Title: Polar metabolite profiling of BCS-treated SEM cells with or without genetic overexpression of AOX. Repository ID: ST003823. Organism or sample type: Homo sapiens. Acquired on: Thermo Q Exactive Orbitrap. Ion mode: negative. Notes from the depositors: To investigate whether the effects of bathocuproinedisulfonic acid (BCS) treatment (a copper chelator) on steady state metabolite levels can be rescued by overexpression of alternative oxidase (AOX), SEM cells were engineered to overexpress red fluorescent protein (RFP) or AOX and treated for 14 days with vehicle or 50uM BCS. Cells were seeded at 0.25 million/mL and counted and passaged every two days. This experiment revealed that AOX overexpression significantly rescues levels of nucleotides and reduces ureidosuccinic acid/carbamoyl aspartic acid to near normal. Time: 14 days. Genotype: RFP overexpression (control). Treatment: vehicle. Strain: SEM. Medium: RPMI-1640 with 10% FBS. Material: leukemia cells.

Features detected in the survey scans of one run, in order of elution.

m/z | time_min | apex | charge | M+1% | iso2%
109.041 | 10.85 | 5.6e4 | - | - | -
134.987 | 10.85 | 5.5e4 | - | - | -
157.012 | 10.88 | 2.8e5 | - | - | -
480.982 | 10.88 | 1.3e5 | - | - | -
177.092 | 10.88 | 1.1e5 | - | - | -
154.003 | 10.88 | 5.9e4 | - | - | -
328.937 | 10.88 | 5.9e4 | - | - | -
422.976 | 10.90 | 1.2e5 | - | - | -
372.003 | 10.90 | 9.6e4 | - | - | -
459.001 | 10.90 | 4.6e5 | 1 | 14 | 6
135.071 | 10.90 | 2.3e5 | - | - | -
289.033 | 10.90 | 1.3e5 | - | - | -
474.973 | 10.90 | 9.2e4 | 1 | 44 | -
424.054 | 10.90 | 7.5e4 | - | - | -
466.988 | 10.90 | 7.3e4 | - | - | -
244.961 | 10.90 | 5.9e4 | - | - | -
141.056 | 10.90 | 5.4e4 | - | - | -
228.996 | 10.92 | 4.8e5 | - | - | -
452.988 | 10.92 | 2.0e5 | 1 | 13 | 14
445.004 | 10.92 | 1.1e5 | - | - | -
595.088 | 10.92 | 5.4e4 | - | - | -
75.009 | 10.93 | 1.2e6 | - | - | -
261.948 | 10.93 | 9.7e5 | 1 | 8 | 12
365.084 | 10.93 | 4.2e5 | 1 | 22 | -
134.988 | 10.93 | 2.5e5 | - | - | -
185.112 | 10.93 | 1.8e5 | - | - | -
452.992 | 10.93 | 1.7e5 | 1 | 15 | 16
667.022 | 10.93 | 7.6e4 | - | - | -
309.992 | 10.93 | 6.5e4 | - | - | -
145.087 | 10.93 | 5.9e4 | - | - | -
497.055 | 10.93 | 5.7e4 | - | - | -
166.044 | 10.93 | 5.6e4 | - | - | -
228.205 | 10.93 | 5.4e4 | - | - | -
281.249 | 10.95 | 2.2e5 | 1 | 25 | -
279.233 | 10.95 | 1.1e5 | - | - | -
129.019 | 10.96 | 1.1e6 | - | - | -
117.019 | 10.96 | 8.3e5 | - | - | -
123.999 | 10.96 | 8.2e5 | - | - | -
152.989 | 10.96 | 6.2e5 | 1 | 9 | -
438.022 | 10.96 | 3.1e5 | 1 | 24 | -
217.035 | 10.96 | 9.1e4 | - | - | -
357.970 | 10.96 | 9.0e4 | - | - | -
535.036 | 10.96 | 7.0e4 | - | - | -
228.984 | 10.96 | 6.3e4 | - | - | -
333.066 | 10.96 | 5.7e4 | - | - | -
279.052 | 10.98 | 1.7e5 | - | - | -
307.047 | 10.98 | 1.4e5 | - | - | -
422.793 | 10.98 | 8.1e4 | - | - | -
135.024 | 10.98 | 4.7e5 | - | - | -
135.034 | 10.98 | 4.4e5 | - | - | -
72.993 | 10.98 | 1.9e5 | - | - | -
438.982 | 10.98 | 1.6e5 | 1 | 21 | -
534.969 | 10.98 | 1.4e5 | 1 | 17 | -
207.004 | 10.98 | 1.1e5 | - | - | -
350.042 | 10.98 | 9.2e4 | - | - | -
146.046 | 10.98 | 8.2e4 | - | - | -
105.757 | 10.98 | 8.0e4 | - | - | -
208.986 | 10.98 | 5.8e4 | - | - | -
251.165 | 10.98 | 5.6e4 | - | - | -
415.037 | 11.00 | 4.6e5 | 1 | 15 | 3
332.062 | 11.01 | 4.3e5 | - | - | -
310.988 | 11.01 | 2.1e5 | - | - | -
182.997 | 11.01 | 1.6e5 | - | - | -
241.217 | 11.01 | 1.3e5 | - | - | -
751.964 | 11.01 | 1.3e5 | - | - | -
141.092 | 11.01 | 1.1e5 | - | - | -
363.068 | 11.01 | 1.1e5 | - | - | -
136.036 | 11.01 | 9.1e4 | - | - | -
795.056 | 11.01 | 7.9e4 | - | - | -
163.113 | 11.01 | 7.8e4 | - | - | -
111.045 | 11.01 | 5.9e4 | - | - | -
456.993 | 11.03 | 7.7e5 | 1 | 17 | -
735.982 | 11.03 | 7.3e5 | 1 | 32 | 21
135.073 | 11.03 | 2.4e5 | - | - | -
135.039 | 11.03 | 1.2e5 | - | - | -
90.971 | 11.03 | 1.2e5 | - | - | -
757.969 | 11.03 | 1.0e5 | - | - | -
573.965 | 11.03 | 9.3e4 | - | - | -
424.055 | 11.03 | 7.2e4 | - | - | -
423.256 | 11.03 | 6.4e4 | - | - | -
136.016 | 11.03 | 5.5e4 | - | - | -
379.033 | 11.05 | 4.3e5 | 1 | 13 | -
351.038 | 11.05 | 3.0e5 | 1 | 14 | -
282.020 | 11.05 | 2.3e5 | - | - | -
426.022 | 11.06 | 1.1e6 | 1 | 12 | -
129.019 | 11.06 | 1.0e6 | - | - | -
135.025 | 11.06 | 3.5e5 | - | - | -
108.004 | 11.06 | 2.0e5 | - | - | -
78.959 | 11.06 | 2.0e5 | - | - | -
367.486 | 11.06 | 1.4e5 | 2 | 33 | -
152.035 | 11.06 | 9.9e4 | - | - | -
299.044 | 11.06 | 6.0e4 | - | - | -
546.502 | 11.06 | 6.0e4 | 2 | 86 | -
125.061 | 11.06 | 5.7e4 | - | - | -
545.968 | 11.08 | 3.2e5 | 1 | 26 | 28
112.988 | 11.08 | 4.6e5 | - | - | -
134.047 | 11.08 | 3.0e5 | - | - | -
264.474 | 11.08 | 2.9e5 | - | - | -
587.979 | 11.08 | 2.9e5 | 1 | 27 | 19
257.981 | 11.08 | 1.9e5 | - | - | -
